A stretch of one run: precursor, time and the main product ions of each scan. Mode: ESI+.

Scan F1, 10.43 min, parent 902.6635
S (over 30%): 492.3115 | M (10 to 30%): 493.3132 339.2661 357.2810 508.3062 | W (up to 10%): 355.2581 864.5809 337.2568 405.2995 321.2570 848.5665 201.1635 865.5827 356.2654 494.3178 866.5808 309.2553 236.0919

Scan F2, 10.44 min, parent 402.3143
S (over 30%): 323.2928 121.1000 133.9746 373.9651 119.0836 185.0298 115.9619 125.0214 147.1167 144.9919 91.0573 351.9562 148.9690 77.0392 187.0329 324.2943 116.9869 133.1021

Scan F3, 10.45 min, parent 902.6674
S (over 30%): 492.3104 493.3130 | M (10 to 30%): 339.2691 | W (up to 10%): 357.2791 340.2703 201.1629 494.3165 321.2617 236.0914 405.2922 358.2809 175.1495 884.5887 229.1943 866.5792 508.3023 229.1570 396.2169

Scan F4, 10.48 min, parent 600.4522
S (over 30%): 221.1537 165.0925 | M (10 to 30%): 340.2369 222.1539 157.1018 247.1708 325.2191 287.2012 203.1423 181.1230 145.1013 440.3081 352.2450 133.1009 313.2146 151.0730 | W (up to 10%): 191.1006 299.1960

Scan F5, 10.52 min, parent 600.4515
S (over 30%): 221.1544 165.0908 203.1439 | M (10 to 30%): 340.2379 440.2926 247.1674 163.1107 352.2393 181.1203 234.1608 145.1006 207.1372 119.0826 157.1004 159.1176 427.2881 287.1993 183.1174

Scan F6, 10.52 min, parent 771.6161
S (over 30%): 393.2978 401.2658 | M (10 to 30%): 394.3019 402.2740 403.2799 | W (up to 10%): 405.2918 395.3055 393.2024 305.2436 769.5009 184.0702 387.1728 404.2794 267.2099 403.2141 149.0774 391.2827 395.2090

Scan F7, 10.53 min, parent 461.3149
S (over 30%): 165.0903 | M (10 to 30%): 401.2617 166.0945 | W (up to 10%): 402.2703 177.0900 205.1228 191.1057 137.0939 203.1062 109.0995 149.1355 135.1173 413.3436 107.0881 149.0977 414.3501 164.0825 176.1161

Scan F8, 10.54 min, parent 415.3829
S (over 30%): 151.0748 191.1068 | M (10 to 30%): 255.2106 161.1319 273.2208 205.1213 | W (up to 10%): 177.0914 123.0793 152.0776 159.1184 165.0898 95.0860 192.1127 199.1485 176.0885 256.2203 109.0999 191.0630

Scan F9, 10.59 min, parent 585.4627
S (over 30%): 109.1002 183.1172 145.1007 197.1325 185.1325 159.1152 221.1524 119.0844 | M (10 to 30%): 144.0891 175.1470 171.1158 199.1514 157.1025 173.1342 209.1329 105.0680 187.1462 147.1189

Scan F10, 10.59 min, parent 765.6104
S (over 30%): 357.2786 355.2623 | M (10 to 30%): 356.2653 309.2580 358.2812 373.2754 729.5407 337.2534 | W (up to 10%): 730.5468 245.1535 339.2670 215.1787 338.2515 261.1904 374.2754 731.5573 201.1632 221.1524

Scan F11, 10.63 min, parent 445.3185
S (over 30%): 165.0890 385.2716 166.0947 | M (10 to 30%): 386.2698 149.1295 93.0705 303.2743 205.1214 164.0866 119.0843 429.3051 443.3527 149.0962 121.0654 205.0866 231.1351 184.0632 175.1482

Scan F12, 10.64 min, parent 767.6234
S (over 30%): 357.2795 358.2840 355.2636 | M (10 to 30%): 339.2664 | W (up to 10%): 356.2707 337.2521 373.2755 309.2565 261.1866 221.1540 407.3170 729.5369 215.1790 359.2888 181.1265 730.5496 201.1612 195.1379

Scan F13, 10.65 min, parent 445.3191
S (over 30%): 385.2709 | M (10 to 30%): 165.0901 303.2740 386.2714 133.1026 145.0984 187.1481 164.0872 105.0684 443.3174 | W (up to 10%): 285.2644 159.1159 147.1156 304.2681 235.1338 119.0814 207.1731 81.0300

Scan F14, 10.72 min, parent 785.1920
S (over 30%): 184.0733 | M (10 to 30%): 524.5047 | W (up to 10%): 525.5104 124.9940 196.0614 185.0763 245.2351 121.1007 526.5016 249.1942 617.4673 184.0426

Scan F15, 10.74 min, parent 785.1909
S (over 30%): 184.0744 | M (10 to 30%): 524.5024 525.5051 | W (up to 10%): 407.3198 464.2805 403.2836 133.1030 526.5059 312.2932 109.0995 418.0420 106.0752 252.2773 223.1525 169.0461 193.0952 185.0737 257.1912

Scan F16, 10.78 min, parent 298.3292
S (over 30%): 102.0920 116.1064 192.9957 227.8564 | M (10 to 30%): 104.0906

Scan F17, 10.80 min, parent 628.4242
S (over 30%): 182.0505 250.1126 | M (10 to 30%): 194.0475 625.0298 | W (up to 10%): 252.1110 147.1083 573.3359 526.3604 134.1010 572.3228 184.0423 560.3135 196.0658 542.3099 251.1144 344.0529 626.2866 451.8104

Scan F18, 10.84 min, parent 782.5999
S (over 30%): 464.2827 184.0728 524.5002 | M (10 to 30%): 465.2904 175.1502 215.1788 | W (up to 10%): 339.2740 126.0220 312.2888 201.1618 213.1712 352.1573 328.1598 180.1021 464.2059 262.1141 137.1026 217.1604

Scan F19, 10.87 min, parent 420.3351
S (over 30%): 136.0381 | M (10 to 30%): 108.0438 154.0504 402.2989 | W (up to 10%): 137.0405 110.0583 234.1149 138.0509 403.2994 109.0984 151.0758 248.1275 164.0341 206.0780 376.3199 267.2700 153.0444 276.1576

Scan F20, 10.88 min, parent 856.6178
S (over 30%): 337.2758 262.2541 | M (10 to 30%): 338.2773 696.4880 280.2642 422.3251 360.2301 404.3228 697.5079 423.3272 678.4799 | W (up to 10%): 263.2552 283.0179 416.2589 679.4938 173.1317 420.3262 93.0698

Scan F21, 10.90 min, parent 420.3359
S (over 30%): 136.0388 | M (10 to 30%): 108.0442 154.0497 402.2993 | W (up to 10%): 137.0429 110.0592 376.3210 138.0535 248.1277 403.3037 220.0961 234.1119 164.0339 95.0843 267.2672 109.0996 262.1447 206.0803

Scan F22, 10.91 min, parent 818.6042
S (over 30%): 299.2583 658.4782 420.3094 | M (10 to 30%): 262.2528 422.3292 300.2612 415.3136 280.2633 640.4672 423.3047 421.3030 416.3222 360.2301 263.2586 | W (up to 10%): 184.0744 659.4773 419.3130 361.2391

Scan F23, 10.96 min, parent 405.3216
S (over 30%): 113.0612 114.0613 80.9279 241.2057 147.1018

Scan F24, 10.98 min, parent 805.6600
S (over 30%): 405.2972 423.3087 406.3003 | W (up to 10%): 180.1012 301.1549 424.3152 204.0894 407.3024 789.4642 461.2044 486.2647 488.2758 487.2933 667.3913 125.0204 184.0770 168.0701 584.2474

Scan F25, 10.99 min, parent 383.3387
S (over 30%): 113.0588 305.2838 | M (10 to 30%): 95.0486 323.2952 96.0546 306.2859 | W (up to 10%): 114.0594 121.1018 133.1024 91.0477 123.0795 141.9851 111.0842 87.0440 119.0871 145.0077 98.9777 114.0383

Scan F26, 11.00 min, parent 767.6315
S (over 30%): 357.2791 | M (10 to 30%): 358.2812 195.0045 339.2703 235.1691 | W (up to 10%): 215.1813 261.1865 321.2544 135.1127 153.1007 189.1534 765.4935 340.2780 247.1709 359.2811 147.1149 765.5550 355.2594

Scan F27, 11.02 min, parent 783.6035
S (over 30%): 464.2841 184.0731 | M (10 to 30%): 465.2878 339.2691 208.0644 | W (up to 10%): 215.1772 482.2955 524.5147 466.2933 424.3067 216.1841 525.5075 423.3058 161.1297 245.1885 229.1903 356.2011 193.1149

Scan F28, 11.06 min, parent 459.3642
S (over 30%): 224.0943 225.1004 | M (10 to 30%): 237.1034 144.0813 223.0865 | W (up to 10%): 431.3368 153.0279 432.3500 238.1047 145.0887 375.2485 251.1083 384.3235 294.1849 210.1086 361.2239 226.1099 283.2591

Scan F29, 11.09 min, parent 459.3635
S (over 30%): 224.0944 | M (10 to 30%): 225.1014 237.1017 431.3430 | W (up to 10%): 144.0780 223.0852 375.2455 238.1096 152.0335 226.1020 389.2614 109.1071 175.1491 207.0782

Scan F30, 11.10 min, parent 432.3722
S (over 30%): 120.0804 166.0865 | M (10 to 30%): 121.0842 | W (up to 10%): 103.0549 151.0745 131.0463 149.0632 131.0688 99.0463 114.0380 174.9970 107.0526 312.0145

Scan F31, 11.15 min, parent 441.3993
S (over 30%): 287.2334 149.0939 235.1679 233.1893 135.1180 175.1461 161.1331 137.1309 95.0874 423.3582 136.1160 269.2280 107.0866 | M (10 to 30%): 151.1453 189.1636 215.1743 177.1649 285.2181

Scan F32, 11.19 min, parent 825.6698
S (over 30%): 397.3102 | M (10 to 30%): 398.3126 357.2770 | W (up to 10%): 399.3109 358.2784 184.0712 397.2378 287.1954 753.5854 289.2241 396.3032 256.8919 301.2164 490.2916 262.1947 442.3392 415.3246 201.1617

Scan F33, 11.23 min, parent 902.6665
S (over 30%): 492.3111 493.3146 | M (10 to 30%): 339.2701 357.2802 | W (up to 10%): 494.3164 510.3236 340.2722 321.2562 848.5765 236.0923 358.2844 866.5881 322.2632 885.6117 492.2230 884.5998 215.1790 229.1562

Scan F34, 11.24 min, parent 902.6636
S (over 30%): 492.3116 | M (10 to 30%): 493.3139 339.2692 | W (up to 10%): 357.2792 494.3185 321.2594 510.3216 340.2725 848.5807 866.5862 884.5977 849.5850 885.6012 358.2824 236.0923 215.1807 867.5947 382.2002

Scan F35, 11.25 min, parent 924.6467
S (over 30%): 532.3033 922.0033 533.3041 | M (10 to 30%): 468.3558 922.5878 532.2402 923.0023 477.3538 469.3589 906.5892 363.1954 492.3111 479.2715 403.2430 907.5871 478.3592

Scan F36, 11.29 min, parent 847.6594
S (over 30%): 455.3125 142.9389 136.0325 469.3598

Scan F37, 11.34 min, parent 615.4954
S (over 30%): 335.2163 | M (10 to 30%): 336.2191 335.1784 | W (up to 10%): 317.2102 337.2319 613.3657 318.2156 597.4455 299.1983 310.2862 145.1028 339.2573 598.4412 319.2209 288.2070 534.4043 613.4458

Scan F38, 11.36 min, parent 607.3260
S (over 30%): 547.2706 548.2805 | M (10 to 30%): 461.2268 459.2156 460.2274 549.2808 305.2068 447.2185 255.1177 409.3312 547.2126 580.3038 175.1491 476.2948 575.2696 | W (up to 10%): 479.3589 434.2484 215.1382

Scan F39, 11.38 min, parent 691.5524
S (over 30%): 409.2553 353.2314 | M (10 to 30%): 689.4883 410.2576 355.2650 | W (up to 10%): 689.3671 356.2569 688.4863 688.5250 339.2932 395.2538 109.0985 384.3220 354.2379 673.4843 355.2287 576.4986 239.2369

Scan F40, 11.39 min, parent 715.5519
S (over 30%): 435.2732 | M (10 to 30%): 436.2766 367.3178 368.3182 713.5219 | W (up to 10%): 271.0966 340.1638 333.2386 417.2605 375.2516 433.2635 357.2450 437.2878 712.5142 434.2622 277.2146 413.2710 713.4445

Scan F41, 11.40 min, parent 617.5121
S (over 30%): 540.0081 615.4604 335.2209 477.9848 337.2337 | M (10 to 30%): 558.0170 393.9772 455.9901 336.2228 413.9759 475.9948 339.2545 331.9539 415.9746 317.2104 199.0236 | W (up to 10%): 351.9594 269.9359

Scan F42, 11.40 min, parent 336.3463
S (over 30%): 98.0589 140.1068 168.1374 126.0912 | M (10 to 30%): 252.2321 224.2109 183.1562 109.0622 210.1778 99.0619 163.0713 135.1138 296.3286 245.2219 143.9748

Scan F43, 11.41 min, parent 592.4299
S (over 30%): 416.3676 151.0763 | M (10 to 30%): 417.3688 191.1074 355.0725 239.0920 152.0832 311.2202 | W (up to 10%): 150.0695 175.0754 285.0099 482.3786 286.0134 217.0841 316.2095 589.4684 418.3664 339.2525

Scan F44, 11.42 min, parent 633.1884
S (over 30%): 357.0681 301.0591 356.0673 225.0452 358.0698 355.0728 226.0460 223.0643 227.0414 299.0654 300.0595 287.0103 286.0116 285.0112 631.4535 359.0336 | M (10 to 30%): 373.1010 361.0289

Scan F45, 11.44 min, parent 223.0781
S (over 30%): 209.0121 207.0326 190.9984 155.9709 | M (10 to 30%): 169.0341 214.9848 208.0316 210.0155 151.0219 211.0039 192.0021 133.0122 148.9579 132.9597 | W (up to 10%): 114.9479 177.9648 97.9442 182.9160

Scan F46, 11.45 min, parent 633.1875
S (over 30%): 357.0686 299.0618 301.0603 225.0470 361.0286 356.0691 355.0683 285.0108 287.0095 224.0613 223.0634 358.0659 300.0626 | M (10 to 30%): 227.0395 167.0552 286.0058 359.0358 305.0196

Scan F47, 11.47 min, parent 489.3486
S (over 30%): 429.2970 | M (10 to 30%): 121.1023 430.2995 109.0974 147.1160 175.1471 287.2737 95.0820 161.1317 | W (up to 10%): 105.0699 151.1468 191.1814 133.0950 189.1606 123.1173 205.1940 217.1977

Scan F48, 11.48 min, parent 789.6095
S (over 30%): 415.2815 184.0720 397.2712 416.2852 | M (10 to 30%): 357.2733 358.2823 359.2827 433.2917 787.5298

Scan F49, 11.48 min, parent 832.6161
S (over 30%): 313.2741 422.3257 672.4973 | M (10 to 30%): 262.2536 314.2747 360.2283 280.2645 654.4828 673.4991 | W (up to 10%): 423.3293 434.2662 404.3122 655.4933 361.2363 263.2567 520.3049 313.2172 416.2606

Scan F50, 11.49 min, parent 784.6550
S (over 30%): 357.2797 184.0735 | M (10 to 30%): 358.2829 | W (up to 10%): 339.2709 359.2865 713.5583 185.0744 243.2125 321.2637 731.5711 415.2805 261.1881 340.2726 375.2922 357.1962 161.1298 195.1433 149.1307

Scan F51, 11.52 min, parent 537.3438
S (over 30%): 144.0810 256.2629 284.2990 | M (10 to 30%): 311.3055 282.2765 535.3882

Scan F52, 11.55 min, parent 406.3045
S (over 30%): 126.0373 | M (10 to 30%): 189.0042 | W (up to 10%): 131.0047 133.1009 179.1063 144.0470 184.0738 143.0028

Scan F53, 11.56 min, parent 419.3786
S (over 30%): 177.0910 137.0598 | M (10 to 30%): 178.0940 150.0647 191.1053 138.0669 163.0752 | W (up to 10%): 189.0932 175.0695 109.0963 137.1350 121.0600 151.0749 149.0624 109.0670 159.0814 149.0921 123.1031

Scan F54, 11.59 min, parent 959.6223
S (over 30%): 681.3408 142.9418

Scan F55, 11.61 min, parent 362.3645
S (over 30%): 95.0819 210.1843 109.1016 107.0869 137.0918 119.0874 149.0979 154.1162 307.2384 82.0765 306.2844 289.2550 117.9539 137.1335 236.8770

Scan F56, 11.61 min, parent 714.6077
S (over 30%): 414.3023 339.2667 | M (10 to 30%): 201.1652 415.3038 215.1792 321.2487 158.0815 357.2790 175.1533 318.2174 186.1121 | W (up to 10%): 229.1864 184.0760 133.1025 216.1827 172.0978 243.1771 211.1409

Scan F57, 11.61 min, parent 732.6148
S (over 30%): 414.3010 552.4955 357.2792 | M (10 to 30%): 415.3061 339.2675 262.2525 215.1789 280.2614 201.1658 553.5087 570.5079 298.2714 534.4818 158.0810 247.1690 | W (up to 10%): 243.1764 358.2829 340.2721

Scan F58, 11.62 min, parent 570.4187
S (over 30%): 182.0497 250.1135 194.0505 196.0667 | M (10 to 30%): 502.3195 514.3210 503.3195 | W (up to 10%): 515.3260 183.0539 184.0468 568.5639 251.1191 197.0661 504.3298 185.0470 516.3286 197.1352 95.0848

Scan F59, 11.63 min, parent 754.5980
S (over 30%): 184.0717 751.5293 342.2790 436.2748 323.2706 736.5555 737.5505 359.2964 327.1818 173.1330 288.2274 709.5092 454.2801 321.2578 357.2848

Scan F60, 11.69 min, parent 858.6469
S (over 30%): 339.2906 698.5114 422.3245 | M (10 to 30%): 262.2514 280.2658 360.2276 340.2944 699.5193 680.4897 | W (up to 10%): 404.3181 423.3351 341.2934 681.4933 339.2339 434.2594 361.2334 700.5163 337.2713

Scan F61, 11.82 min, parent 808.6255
S (over 30%): 313.2755 184.0733 238.2530 398.3279 314.2746 | M (10 to 30%): 648.4952 256.2657 336.2355 630.4856 395.2919 631.4891 399.3366 649.4954 | W (up to 10%): 381.3136 239.2627 306.2756 496.3017 365.3105

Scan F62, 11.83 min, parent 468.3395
S (over 30%): 450.3011 451.3033 | M (10 to 30%): 246.0768 228.0639 | W (up to 10%): 247.0750 394.2435 452.2838 229.0714 202.0831 314.1906 354.2053 151.0594 232.0603 190.0873 214.0666 233.0634 256.1446 380.9838

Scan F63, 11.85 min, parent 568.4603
S (over 30%): 145.1018 173.1335 197.1311 157.1010 185.1325 133.1006 119.0842 183.1171 171.1169 209.1317 211.1483 143.0842 175.1486 107.0857 199.1488 169.1001 121.1023 195.1175

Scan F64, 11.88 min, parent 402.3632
S (over 30%): 180.1015 356.3316 | M (10 to 30%): 152.1062 134.0981 117.9622 148.1088 | W (up to 10%): 136.1080 123.1014 220.1248 122.0991 95.0598 222.1425 191.9603 334.9491 119.9560 400.3574 94.0662 81.0503

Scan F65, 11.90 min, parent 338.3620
S (over 30%): 107.0850 135.1163 121.1008 97.1002 149.1328 114.0892 100.0755 111.0798 95.0853 93.0690 109.1000 97.0651 125.0949 111.1159 296.3319 303.3032 139.1116 321.3166

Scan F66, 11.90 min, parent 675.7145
S (over 30%): 338.3414 321.3141 | M (10 to 30%): 339.3446 184.0730 303.3050 | W (up to 10%): 135.1165 322.3179 149.1327 111.1169 226.2166 153.1269 254.2490 184.1702 163.1474 177.1641 304.3067 240.2314 121.1007

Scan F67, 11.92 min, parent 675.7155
S (over 30%): 338.3417 321.3159 | M (10 to 30%): 339.3446 303.3050 | W (up to 10%): 135.1169 149.1327 322.3177 111.1160 114.0907 170.1538 142.1222 184.0723 163.1484 109.1004 198.1861 212.2004 226.2167 139.1114

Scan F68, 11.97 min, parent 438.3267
S (over 30%): 420.2897 198.0565 216.0667 200.0692 | M (10 to 30%): 421.2950 186.0555 204.0645 | W (up to 10%): 170.0614 149.0240 172.0760 254.1152 95.0869 187.0650 119.0875 202.0856 364.2147 336.1892 282.1515

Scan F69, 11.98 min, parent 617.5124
S (over 30%): 540.0061 335.2176 477.9911 558.0153 | M (10 to 30%): 393.9712 475.9922 339.2526 615.4431 455.9862 413.9809 415.9733 195.1013 125.9906 | W (up to 10%): 336.2174 351.9657 337.2356 395.9652 331.9468

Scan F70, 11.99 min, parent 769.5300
S (over 30%): 362.3069 491.2625 | M (10 to 30%): 519.2899 363.2997 195.0040 492.2555 | W (up to 10%): 313.2664 520.2971 142.0871 184.0720 121.0989 307.2218 133.0968 599.4630 380.3160 464.2900 177.1289 600.4559

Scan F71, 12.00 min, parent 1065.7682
S (over 30%): 204.0866 520.5084 264.2677 | M (10 to 30%): 282.2777 521.5079 186.0757 265.2744 682.5443 | W (up to 10%): 138.0545 205.0927 502.4842 683.5683 490.4957 684.5574 496.0694

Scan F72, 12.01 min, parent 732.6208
S (over 30%): 414.3005 | M (10 to 30%): 415.3035 339.2693 340.2710 321.2619 | W (up to 10%): 135.1179 215.1800 229.1574 161.1304 304.1906 201.1683 322.2659 257.1870 203.1436 149.1312 158.0842 243.1730 416.3080

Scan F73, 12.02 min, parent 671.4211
S (over 30%): 308.2968 | M (10 to 30%): 318.0509 309.2998 364.0875 184.0744 669.4689 | W (up to 10%): 286.0267 357.2803 135.1117 346.0786 320.0450 407.1424 356.2629 366.0921 288.0310 308.2493 357.2065 204.1442

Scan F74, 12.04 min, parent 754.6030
S (over 30%): 454.2928 184.0759 679.5146 331.2671 473.4056 752.5233 617.4792 751.5128 594.2036 323.2641 236.9589 395.1632 262.1881 736.5468 95.0868

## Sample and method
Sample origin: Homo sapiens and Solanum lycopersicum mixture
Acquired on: maXis
This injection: material: mixture of human serum (NIST SRM 1950), human fecal extracts and tomato seedling extract; extract: 70/30 methanol/water, SPE Oasis HLB; serum percent: 25
Study: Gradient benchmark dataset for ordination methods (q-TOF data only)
